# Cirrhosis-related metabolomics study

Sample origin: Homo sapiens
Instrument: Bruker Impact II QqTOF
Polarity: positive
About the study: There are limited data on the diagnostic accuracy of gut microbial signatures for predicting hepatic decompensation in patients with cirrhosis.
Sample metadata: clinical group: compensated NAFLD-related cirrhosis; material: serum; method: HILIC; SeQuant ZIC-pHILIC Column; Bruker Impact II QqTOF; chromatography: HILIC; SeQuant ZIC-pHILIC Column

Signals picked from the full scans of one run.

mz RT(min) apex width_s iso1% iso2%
631.443 3.02 9.7e2 26 - -
669.273 3.07 1.1e3 18 - -
687.483 3.07 1.1e3 35 - -
689.684 3.07 9.9e2 20 - -
198.148 3.11 1.8e3 12 - -
683.884 3.11 1.1e3 44 - -
725.510 3.11 9.8e2 23 - -
357.279 3.11 9.0e2 17 - -
690.082 3.11 8.8e2 38 - -
444.280 3.11 8.3e2 15 - -
144.102 3.16 2.0e3 15 - -
785.594 3.16 1.5e3 12 - -
745.328 3.16 1.2e3 29 - -
908.631 3.16 1.1e3 29 - -
738.925 3.16 8.1e2 23 - -
879.368 3.16 7.9e2 26 - -
231.122 3.21 1.6e3 26 - -
905.593 3.21 1.5e3 41 - -
250.988 3.21 1.2e3 74 - -
711.998 3.21 1.2e3 20 - -
827.547 3.21 1.1e3 44 - -
906.607 3.21 9.7e2 12 - -
782.746 3.21 9.4e2 23 - -
854.100 3.21 8.4e2 20 - -
833.578 3.21 6.8e2 20 - -
672.475 3.26 1.2e3 65 - -
766.140 3.26 9.4e2 35 - -
894.123 3.26 7.8e2 32 - -
789.052 3.26 7.3e2 20 - -
315.134 3.31 2.3e3 41 - -
733.714 3.31 1.6e3 64 - -
823.973 3.31 1.2e3 33 - -
797.761 3.31 1.1e3 38 - -
356.228 3.31 9.8e2 23 - -
826.972 3.31 9.0e2 15 - -
777.945 3.31 7.2e2 18 - -
815.571 3.36 1.3e3 50 - -
804.552 3.36 1.2e3 26 - -
72.081 3.36 1.1e3 45 - -
698.891 3.36 9.9e2 41 - -
